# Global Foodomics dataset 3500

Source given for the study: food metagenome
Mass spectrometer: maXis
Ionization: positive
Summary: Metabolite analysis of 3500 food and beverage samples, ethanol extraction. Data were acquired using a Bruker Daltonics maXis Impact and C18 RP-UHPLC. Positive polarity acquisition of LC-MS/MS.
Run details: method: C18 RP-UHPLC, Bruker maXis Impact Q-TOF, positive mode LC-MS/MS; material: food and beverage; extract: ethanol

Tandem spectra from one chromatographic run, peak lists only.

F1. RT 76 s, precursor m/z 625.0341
+, <5%:
477.9898, 558.0162
++, 5-20%:
540.0057, 623.0314
++++, >50%:
622.0286

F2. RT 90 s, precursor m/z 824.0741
++, 5-20%:
204.0565, 205.0670, 645.0121
+++, 20-50%:
644.0117
++++, >50%:
203.0522

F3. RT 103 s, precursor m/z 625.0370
+, <5%:
477.9895, 558.0170
++, 5-20%:
540.0059, 623.0314
++++, >50%:
622.0290

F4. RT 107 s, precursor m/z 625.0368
+, <5%:
477.9901, 558.0175
++, 5-20%:
540.0067, 623.0322
++++, >50%:
622.0290

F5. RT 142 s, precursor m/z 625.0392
+, <5%:
477.9889, 558.0166
++, 5-20%:
540.0059, 623.0314
++++, >50%:
622.0288

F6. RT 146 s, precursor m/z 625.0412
+, <5%:
477.9899, 558.0170
++, 5-20%:
540.0062, 623.0312
++++, >50%:
622.0289

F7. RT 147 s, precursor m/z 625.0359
+, <5%:
477.9906, 558.0162
++, 5-20%:
540.0067, 623.0323
++++, >50%:
622.0289

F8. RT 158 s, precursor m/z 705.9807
+, <5%:
582.0157
++, 5-20%:
602.0222, 622.0327, 645.0154
+++, 20-50%:
705.9807
++++, >50%:
644.0099

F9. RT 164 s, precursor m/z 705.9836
++, 5-20%:
357.0265, 582.0174, 602.0203, 645.0197
+++, 20-50%:
705.9855
++++, >50%:
644.0132

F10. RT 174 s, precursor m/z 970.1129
+, <5%:
187.0372, 351.0946
++, 5-20%:
185.0432
+++, 20-50%:
350.0923
++++, >50%:
349.0901

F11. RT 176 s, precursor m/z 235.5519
++, 5-20%:
89.0378, 117.0349, 161.0111, 167.0005, 213.0080
+++, 20-50%:
124.9907, 135.0440, 145.0273, 231.0154
++++, >50%:
163.0393

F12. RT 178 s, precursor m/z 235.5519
++, 5-20%:
117.0334, 143.0022, 164.0429, 213.0058, 231.0155
+++, 20-50%:
89.0378, 124.9912, 135.0437, 145.0280
++++, >50%:
163.0388

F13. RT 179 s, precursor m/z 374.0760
++, 5-20%:
117.0341, 145.0284, 164.0417, 213.0076, 215.0538, 218.9967, 255.0180, 273.0290
+++, 20-50%:
135.0439
++++, >50%:
163.0385

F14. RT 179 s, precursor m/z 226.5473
++, 5-20%:
143.0043, 164.0434, 166.9993, 185.0110, 213.0068
+++, 20-50%:
117.0342, 124.9913, 145.0276
++++, >50%:
135.0443, 163.0380

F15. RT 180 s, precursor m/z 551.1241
+, <5%:
237.0077, 273.0262, 387.0575, 405.0719
++, 5-20%:
145.0291, 164.0433, 393.0497, 411.0593, 429.0723
++++, >50%:
163.0387

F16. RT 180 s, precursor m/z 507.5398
+, <5%:
237.0023, 323.0047, 399.0648
++, 5-20%:
124.9939, 135.0433, 145.0276, 164.0414, 273.0261, 377.0839
++++, >50%:
163.0395

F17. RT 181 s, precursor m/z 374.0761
++, 5-20%:
117.0340, 145.0280, 164.0426, 185.0186, 215.0519, 231.0182, 237.0054, 273.0269
+++, 20-50%:
135.0436
++++, >50%:
163.0385

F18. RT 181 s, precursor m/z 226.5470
++, 5-20%:
143.0006, 167.0010, 185.0117, 213.0066
+++, 20-50%:
89.0384, 117.0345, 124.9905, 135.0430, 145.0296
++++, >50%:
163.0388

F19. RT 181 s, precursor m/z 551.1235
++, 5-20%:
117.0314, 135.0425, 164.0483, 231.0160, 273.0277, 393.0498, 411.0642, 415.0377, 429.0782
++++, >50%:
163.0384

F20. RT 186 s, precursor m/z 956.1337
+, <5%:
155.0478
++, 5-20%:
203.0547, 336.1133, 337.1251
+++, 20-50%:
644.0078
++++, >50%:
335.1106

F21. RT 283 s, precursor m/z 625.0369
+, <5%:
477.9891, 558.0174
++, 5-20%:
540.0054, 623.0316
++++, >50%:
622.0287

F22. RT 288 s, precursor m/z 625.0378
+, <5%:
477.9897, 558.0161
++, 5-20%:
540.0063, 623.0314
++++, >50%:
622.0287

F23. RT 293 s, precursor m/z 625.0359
+, <5%:
477.9882, 558.0170
++, 5-20%:
540.0060, 623.0327
++++, >50%:
622.0286

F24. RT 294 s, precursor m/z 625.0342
+, <5%:
477.9891, 558.0178
++, 5-20%:
540.0054, 623.0317
++++, >50%:
622.0287

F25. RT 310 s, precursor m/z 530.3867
+, <5%:
151.0070
++, 5-20%:
116.1046, 512.3690
++++, >50%:
530.3858

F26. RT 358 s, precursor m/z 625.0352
+, <5%:
477.9897, 558.0171
++, 5-20%:
540.0064, 623.0317
++++, >50%:
622.0289

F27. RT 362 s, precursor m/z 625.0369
+, <5%:
477.9895, 558.0163
++, 5-20%:
540.0061, 623.0309
++++, >50%:
622.0284

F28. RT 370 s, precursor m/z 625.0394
+, <5%:
477.9901, 558.0175
++, 5-20%:
540.0062, 623.0313
++++, >50%:
622.0287

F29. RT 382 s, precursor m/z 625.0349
+, <5%:
477.9889, 558.0165
++, 5-20%:
540.0061, 623.0322
++++, >50%:
622.0289

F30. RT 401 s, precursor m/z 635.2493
+, <5%:
337.2128, 538.2906
++, 5-20%:
188.0914, 337.2728, 456.1884, 475.2026, 635.2509
+++, 20-50%:
455.1882, 474.2011
++++, >50%:
473.1982

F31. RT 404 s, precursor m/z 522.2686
+, <5%:
88.0389, 185.9913, 263.2377
++, 5-20%:
155.0101, 173.0211, 185.0765, 338.2782, 350.2700
+++, 20-50%:
337.2740
++++, >50%:
184.0730

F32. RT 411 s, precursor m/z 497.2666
+, <5%:
81.0717, 359.2536, 440.2208
++, 5-20%:
120.9665, 195.0032, 439.2235, 458.2399, 473.1949
+++, 20-50%:
337.2723
++++, >50%:
457.2333

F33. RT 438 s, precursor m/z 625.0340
+, <5%:
477.9887, 558.0175
++, 5-20%:
540.0061, 623.0320
++++, >50%:
622.0287

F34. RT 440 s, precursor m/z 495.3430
++, 5-20%:
133.1028, 184.0736, 451.3635
++++, >50%:
493.3125

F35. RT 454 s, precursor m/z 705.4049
+, <5%:
543.3517
++, 5-20%:
184.0739, 644.0109
++++, >50%:
705.4025

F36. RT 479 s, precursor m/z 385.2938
++, 5-20%:
324.3250, 325.3360
++++, >50%:
385.2939

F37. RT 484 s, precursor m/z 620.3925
++, 5-20%:
331.9544, 413.9773, 415.9724, 455.9868, 541.0070
+++, 20-50%:
393.9709, 475.9930, 477.9895, 558.0176
++++, >50%:
540.0051

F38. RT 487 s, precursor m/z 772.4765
++, 5-20%:
231.1739, 249.1861, 278.1846, 337.2715, 351.2181
+++, 20-50%:
184.0736, 614.4486, 631.4557
++++, >50%:
277.1804, 613.4473

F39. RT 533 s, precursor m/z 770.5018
+, <5%:
145.1011, 149.0950, 631.4922
++, 5-20%:
185.0756, 263.2387, 293.2109, 630.4819, 711.5403
+++, 20-50%:
629.4814
++++, >50%:
184.0740

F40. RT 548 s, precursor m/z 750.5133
+, <5%:
216.9244, 748.6246
++, 5-20%:
185.0755
+++, 20-50%:
750.5135
++++, >50%:
184.0735

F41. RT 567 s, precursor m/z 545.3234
++, 5-20%:
64.9778, 184.8887
+++, 20-50%:
543.3904
++++, >50%:
545.3220

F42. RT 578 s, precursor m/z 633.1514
+, <5%:
184.8905, 193.0855, 223.0596, 287.0022, 299.0601, 355.0714, 356.0710, 631.4401
++, 5-20%:
357.0676
++++, >50%:
633.1498

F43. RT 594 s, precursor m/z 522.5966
+, <5%:
80.9477, 184.0767, 235.1294
++++, >50%:
522.5974

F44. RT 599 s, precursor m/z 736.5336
+, <5%:
184.0711, 482.3040, 734.5492
++++, >50%:
736.5328

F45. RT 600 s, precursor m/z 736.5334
+, <5%:
140.0706, 184.0730, 733.5584, 734.5266
++++, >50%:
736.5338

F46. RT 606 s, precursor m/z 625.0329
+, <5%:
477.9902, 558.0170
++, 5-20%:
540.0065, 623.0321
++++, >50%:
622.0287

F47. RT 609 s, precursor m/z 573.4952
+, <5%:
137.0597
++, 5-20%:
135.0011, 207.0986, 341.1614, 346.7880, 571.3123
++++, >50%:
573.4967

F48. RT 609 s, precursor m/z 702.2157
+++, 20-50%:
223.0651, 225.0408, 262.2509, 285.0086, 299.0618, 356.0697, 359.0236, 371.1006, 429.0896
++++, >50%:
355.0705

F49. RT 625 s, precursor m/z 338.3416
++++, >50%:
83.0852, 95.0850, 97.1026, 109.1002, 111.1182, 125.0976, 184.8859, 209.0798, 336.1764

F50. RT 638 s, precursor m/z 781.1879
+, <5%:
223.0632, 225.0396, 301.0614, 359.0320, 361.0259, 373.1029
++, 5-20%:
355.0690, 356.0731, 357.0666
++++, >50%:
781.1876

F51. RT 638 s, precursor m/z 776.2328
+++, 20-50%:
223.0617, 285.0087, 299.0649, 357.0653, 359.0302, 371.1004, 429.0891
++++, >50%:
184.0723, 355.0707, 356.0727

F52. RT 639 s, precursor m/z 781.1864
+, <5%:
285.0091, 299.0722, 343.0125, 361.0282, 447.1167
++, 5-20%:
184.0744, 355.0695, 356.0694, 357.0685
++++, >50%:
781.1862

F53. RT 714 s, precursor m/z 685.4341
++, 5-20%:
123.0399, 223.0923, 226.9491, 251.1235, 311.1458, 367.2026, 369.1870, 683.4263, 683.5334
++++, >50%:
685.4340

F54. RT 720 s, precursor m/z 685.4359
++++, >50%:
685.4355

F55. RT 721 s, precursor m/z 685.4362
++++, >50%:
685.4360

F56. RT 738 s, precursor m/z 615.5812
+, <5%:
123.0427, 223.0959, 237.1060, 295.1135, 329.1564, 613.3215, 613.4312, 613.5300
++, 5-20%:
181.0813
++++, >50%:
615.5797

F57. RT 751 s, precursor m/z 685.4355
+, <5%:
181.0850, 195.0977, 209.0764, 329.1698, 683.3356, 683.6304
++, 5-20%:
123.0405, 179.0680, 683.4400
++++, >50%:
685.4355

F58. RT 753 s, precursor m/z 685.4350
+, <5%:
221.1139, 235.1307, 329.1546, 367.1823
++, 5-20%:
123.0399, 132.9855, 181.0819, 683.3799, 683.4340
++++, >50%:
685.4332

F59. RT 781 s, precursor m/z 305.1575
+, <5%:
91.0552, 165.0868
++, 5-20%:
167.9944, 249.1079, 303.1401, 303.1830
++++, >50%:
305.1575

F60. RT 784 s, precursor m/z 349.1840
+, <5%:
181.0855, 263.1314, 291.1242, 293.1733, 347.1219
++, 5-20%:
123.0400, 293.1316, 347.1669
++++, >50%:
349.1835
